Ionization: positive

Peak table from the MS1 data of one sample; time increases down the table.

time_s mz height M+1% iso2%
5 117.937 1.8e1 - -
7 112.954 1.3e1 - -
7 186.957 3.1e1 - -
8 114.968 1.6e1 - -
11 258.888 1.3e1 - -
11 135.945 1.4e1 - -
15 139.964 1.4e1 - -
16 145.927 2.8e1 - -
16 118.941 1.1e1 - -
16 117.935 2.5e1 - -
17 130.966 5.3e1 - -
17 186.956 2.9e1 - -
17 143.960 2.5e1 - -
17 135.948 1.2e1 - -
19 128.952 4.6e1 - -
19 107.952 1.3e1 - -
21 112.955 1.2e1 - -
24 135.937 1.1e1 - -
26 130.963 3.7e1 - -
28 186.955 3.2e1 - -
30 158.962 6.8e1 - -
30 182.965 1.7e1 - -
30 139.961 1.5e1 - -
30 118.948 1.2e1 - -
30 184.974 1.1e1 - -
31 143.959 2.5e1 - -
32 142.960 1.3e1 - -
33 128.949 4.5e1 - -
33 145.927 2.1e1 - -
35 258.881 1.3e1 - -
36 143.953 2.1e1 - -
39 139.961 1.3e1 - -
39 128.952 3.4e1 - -
41 146.163 5.3e1 - -
41 129.132 1.3e1 - -
42 123.039 2.6e1 - -
42 900.766 2.6e1 - -
43 612.880 6.4e1 - -
43 610.881 5.7e1 - -
43 256.938 5.5e1 - -
43 703.782 5.2e1 - -
43 244.869 4.9e1 - -
43 756.821 4.7e1 - -
43 611.878 4.5e1 - -
43 584.886 4.5e1 - -
43 445.827 4.4e1 - -
43 100.022 4.3e1 - -
43 327.895 4.0e1 - -
43 726.857 3.6e1 - -
43 869.805 3.2e1 - -
43 115.989 3.2e1 - -
43 152.037 3.0e1 - -
43 117.944 2.9e1 - -
43 725.848 2.1e1 - -
43 329.889 2.1e1 - -
43 867.820 2.0e1 - -
43 770.790 1.9e1 - -
43 354.934 1.7e1 - -
43 105.966 1.6e1 - -
43 158.969 1.1e1 - -
43 702.787 6.3e1 - -
43 215.914 6.1e1 - -
43 557.851 5.3e1 - -
43 450.896 5.2e1 - -
43 452.892 5.1e1 - -
43 185.960 4.9e1 - -
43 116.985 3.7e1 - -
43 870.820 3.6e1 - -
43 110.315 2.8e1 - -
43 145.939 2.2e1 - -
43 704.771 2.1e1 - -
43 368.874 2.0e1 - -
43 898.777 1.9e1 - -
43 336.916 1.8e1 - -
44 416.865 5.9e1 - -
44 156.017 1.8e1 - -
44 441.872 6.4e1 - -
44 483.850 3.8e1 - -
44 367.866 2.8e1 - -
44 943.748 2.2e1 - -
44 110.263 1.6e1 - -
51 133.059 5.6e1 - -
51 176.888 2.9e1 - -
51 223.971 4.6e1 - -
51 120.063 4.2e1 - -
52 203.051 3.5e1 - -
52 550.908 1.2e1 - -
53 177.063 2.9e1 - -
54 166.913 2.2e1 - -
55 247.039 6.2e1 - -
55 265.016 4.5e1 - -
56 161.091 5.7e1 - -
56 381.544 4.2e1 - -
56 261.037 5.7e1 - -
56 561.212 3.4e1 - -
57 576.092 6.5e1 - -
57 432.167 5.8e1 - -
57 134.044 5.0e1 - -
57 441.098 4.4e1 - -
57 204.086 4.1e1 - -
57 351.066 3.0e1 - -
57 504.191 2.1e1 - -
57 106.051 1.7e1 - -
57 133.061 5.2e1 - -
57 475.170 4.8e1 - -
57 631.144 4.6e1 - -
57 305.138 2.5e1 - -
58 673.164 5.5e1 - -
58 1139.253 5.4e1 - -
58 799.131 5.3e1 - -
58 396.037 4.7e1 - -
58 837.111 4.4e1 - -
58 776.102 3.4e1 - -
58 362.997 3.1e1 - -
59 643.159 6.2e1 - -
59 105.109 1.5e1 - -
60 897.069 4.5e1 - -
60 174.886 2.7e1 - -
60 210.941 3.1e1 - -
60 174.890 2.6e1 - -
60 636.951 1.3e1 - -
61 543.113 4.3e1 - -
61 433.009 2.7e1 - -
61 322.079 2.5e1 - -
61 494.022 1.6e1 - -
61 367.987 1.3e1 - -
62 396.045 3.0e1 - -
62 463.057 2.2e1 - -
63 495.012 3.2e1 - -
66 184.075 1.4e1 - -
66 305.999 1.3e1 - -
66 210.941 2.6e1 - -
66 113.964 1.7e1 - -
67 531.062 1.7e1 - -
67 130.050 5.0e1 - -
67 174.891 1.5e1 - -
68 321.955 3.0e1 - -
68 184.069 1.3e1 - -
69 396.031 2.6e1 - -
69 205.947 2.0e1 - -
69 157.011 1.8e1 - -
69 102.050 1.6e1 - -
69 141.959 1.5e1 - -
70 325.040 3.1e1 - -
71 276.119 4.9e1 - -
73 169.010 4.5e1 - -
73 227.016 1.9e1 - -
74 143.035 1.8e1 - -
75 277.101 5.0e1 - -
75 543.128 2.5e1 - -
75 113.026 1.3e1 - -
76 113.959 1.4e1 - -
76 133.059 1.3e1 - -
78 277.024 7.1e1 - -
79 152.055 3.7e1 - -
79 130.088 3.7e1 - -
79 129.020 1.4e1 - -
79 643.137 1.2e1 - -
79 115.041 1.1e1 - -
79 175.110 1.6e1 - -
80 124.038 3.8e1 - -
80 128.948 1.7e1 - -
80 141.958 2.5e1 - -
80 158.962 2.2e1 - -
80 130.962 1.5e1 - -
80 189.037 1.5e1 - -
81 185.008 5.7e1 - -
83 141.962 3.0e1 - -
83 130.051 2.2e1 - -
83 229.158 1.4e1 - -
84 399.930 1.8e1 - -
84 158.964 2.2e1 - -
85 118.085 2.0e1 - -
85 131.035 1.7e1 - -
85 322.086 1.6e1 - -
85 269.967 3.9e1 - -
85 102.055 1.5e1 - -
86 104.053 5.1e1 - -
86 123.053 2.3e1 - -
86 448.968 1.3e1 - -
86 431.956 3.7e1 - -
87 432.969 2.1e1 - -
88 243.986 1.8e1 - -
88 130.046 2.1e1 - -
88 130.963 1.7e1 - -
89 449.971 7.0e1 - -
89 405.977 4.6e1 - -
89 462.975 4.1e1 - -
89 113.022 6.2e1 - -
89 227.015 5.9e1 - -
89 141.015 5.0e1 - -
90 450.973 6.3e1 - -
90 143.031 4.4e1 - -
90 263.960 2.8e1 - -
90 118.084 1.2e1 - -
90 125.022 3.4e1 - -
90 452.987 2.8e1 - -
90 228.040 2.1e1 - -
90 123.005 1.6e1 - -
91 451.983 1.9e1 - -
91 157.013 7.0e1 - -
91 193.028 2.1e1 - -
91 445.977 1.7e1 - -
92 439.989 5.1e1 - -
92 193.032 1.9e1 - -
92 436.978 1.9e1 - -
92 366.984 1.8e1 - -
93 409.022 5.7e1 - -
93 175.023 5.2e1 - -
93 433.964 1.3e1 - -
93 215.012 6.0e1 - -
93 147.026 4.4e1 - -
93 433.971 2.4e1 - -
94 263.953 4.1e1 - -
94 431.958 2.4e1 - -
94 189.123 2.4e1 - -
94 441.992 2.0e1 - -
94 104.107 1.7e1 - -
94 589.064 1.4e1 - -
94 492.894 1.3e1 - -
94 426.010 1.3e1 - -
94 245.942 1.1e1 - -
95 248.036 2.2e1 - -
95 201.955 3.2e1 - -
97 201.957 2.4e1 - -
98 143.954 1.9e1 - -
98 141.958 4.6e1 - -
99 128.949 2.7e1 - -
100 346.117 1.6e1 - -
100 113.963 2.2e1 - -
101 158.958 4.3e1 - -
102 337.584 2.7e1 - -
102 129.015 1.5e1 - -
103 127.036 1.7e1 - -
104 484.114 1.3e1 - -
104 256.124 3.9e1 - -
105 139.002 2.1e1 - -
105 101.024 1.3e1 - -
106 170.080 4.1e1 - -
106 355.066 1.7e1 - -
106 186.951 1.5e1 - -
106 152.072 1.5e1 - -
106 815.254 1.4e1 - -
106 121.063 6.2e1 - -
106 145.929 1.6e1 - -
107 124.049 6.9e1 13 -
107 160.104 2.5e1 - -
107 143.031 1.8e1 - -
107 673.174 1.5e1 - -
107 568.135 2.2e1 - -
108 696.067 6.1e1 - -
108 290.567 3.2e1 31 -
108 556.139 2.6e1 - -
108 278.568 2.4e1 - -
108 484.104 3.2e1 - -
108 348.535 1.8e1 - -
108 427.091 1.2e1 - -
109 141.955 3.8e1 - -
109 349.045 1.8e1 - -
109 229.151 6.3e1 - -
110 277.055 2.0e1 - -
110 115.040 1.2e1 - -
111 104.106 1.3e1 - -
112 145.018 1.1e1 - -
112 245.058 3.5e1 - -
112 269.560 2.4e1 - -
113 538.126 6.8e1 - -
113 485.122 4.2e1 - -
113 243.046 2.4e1 - -
113 205.115 2.1e1 - -
113 275.013 1.9e1 - -
113 334.033 1.6e1 - -
113 148.054 1.6e1 - -
113 152.056 4.3e1 - -
113 409.083 3.2e1 - -
113 189.953 3.1e1 - -
113 524.179 1.8e1 - -
114 113.965 4.2e1 - -
114 217.954 3.4e1 - -
114 102.020 1.2e1 - -
115 170.042 5.1e1 - -
115 159.029 1.4e1 - -
116 170.045 5.2e1 - -
116 233.147 4.4e1 - -
116 205.033 4.3e1 - -
116 112.956 1.4e1 - -
117 141.961 3.1e1 - -
118 260.162 3.7e1 - -
118 357.210 1.3e1 - -
119 270.104 5.7e1 - -
119 262.031 1.1e1 - -
120 247.127 2.7e1 - -
120 130.049 1.4e1 - -
120 143.953 1.1e1 - -
121 186.959 2.3e1 - -
121 702.111 2.0e1 - -
122 780.312 3.5e1 - -
122 288.203 2.9e1 - -
122 116.069 2.8e1 - -
124 186.073 2.2e1 - -
125 120.078 1.2e1 - -
125 113.965 3.1e1 - -
126 259.075 1.3e1 - -
127 261.139 4.4e1 - -
127 130.048 1.5e1 - -
127 184.058 3.4e1 - -
127 145.924 1.2e1 - -
128 145.930 1.6e1 - -
130 478.104 5.0e1 - -
131 145.041 1.2e1 - -
132 114.971 1.5e1 - -
133 141.957 4.5e1 - -
134 111.021 1.2e1 - -
134 269.112 3.9e1 - -
136 177.101 1.8e1 - -
136 151.093 2.5e1 - -
136 186.956 2.4e1 - -
138 113.961 4.5e1 - -
138 209.040 2.6e1 - -
138 140.045 1.5e1 - -
139 109.023 1.1e1 - -
139 356.022 3.1e1 - -
140 113.964 4.3e1 - -
140 243.049 2.6e1 - -
141 130.963 3.2e1 - -
142 215.135 2.7e1 - -
142 158.962 6.7e1 - -
142 111.019 1.5e1 - -
143 157.998 1.6e1 - -
144 162.021 1.4e1 - -
145 179.046 1.3e1 - -
146 300.161 1.5e1 - -
146 321.094 3.1e1 - -
147 169.048 3.9e1 - -
148 215.134 1.9e1 - -
148 145.927 1.4e1 - -
151 219.965 5.5e1 - -
153 132.053 1.2e1 - -
153 103.054 6.6e1 - -
154 107.049 3.1e1 - -
155 746.364 1.5e1 - -
156 130.964 4.1e1 - -
156 434.151 3.6e1 - -
157 368.096 6.0e1 - -
158 114.971 1.1e1 - -
159 128.948 3.2e1 - -
159 137.019 2.3e1 - -
160 203.136 6.8e1 - -
160 217.105 6.3e1 - -
160 249.125 4.7e1 - -
160 261.040 3.5e1 - -
160 123.041 1.9e1 - -
161 165.054 3.7e1 - -
161 433.197 1.9e1 - -
162 186.956 2.3e1 - -
163 308.090 6.7e1 - -
163 422.156 3.6e1 - -
164 130.968 3.9e1 - -
164 173.124 2.3e1 - -
165 279.132 5.2e1 - -
165 158.079 2.6e1 - -
166 114.970 1.4e1 - -
167 243.130 2.3e1 - -
167 219.047 4.3e1 - -
167 115.961 1.1e1 - -
169 130.965 4.6e1 - -
171 132.100 2.3e1 - -
172 233.142 6.6e1 - -
172 132.104 1.7e1 - -
173 113.963 5.2e1 - -
173 189.117 2.5e1 - -
173 141.962 3.4e1 12 -
173 111.984 1.1e1 - -
174 231.169 4.8e1 - -
174 157.081 1.8e1 - -
174 347.187 1.1e1 - -
175 235.144 7.0e1 - -
175 179.126 1.1e1 - -
176 363.154 4.2e1 - -
176 141.958 3.3e1 - -
176 247.131 2.9e1 - -
177 135.101 4.1e1 - -
177 168.065 2.0e1 - -
177 111.017 2.6e1 - -
177 318.160 1.8e1 - -
178 115.960 1.4e1 - -
179 112.957 1.1e1 - -
179 229.153 2.5e1 - -
179 158.000 1.3e1 - -
181 112.962 1.1e1 - -
182 261.133 6.1e1 - -
183 300.089 2.0e1 - -
184 113.964 5.6e1 - -
185 186.955 2.9e1 - -
185 111.020 2.5e1 - -
185 253.116 5.2e1 - -
186 232.177 1.2e1 - -
187 157.997 1.5e1 - -
188 135.095 1.3e1 - -
188 265.150 4.5e1 - -
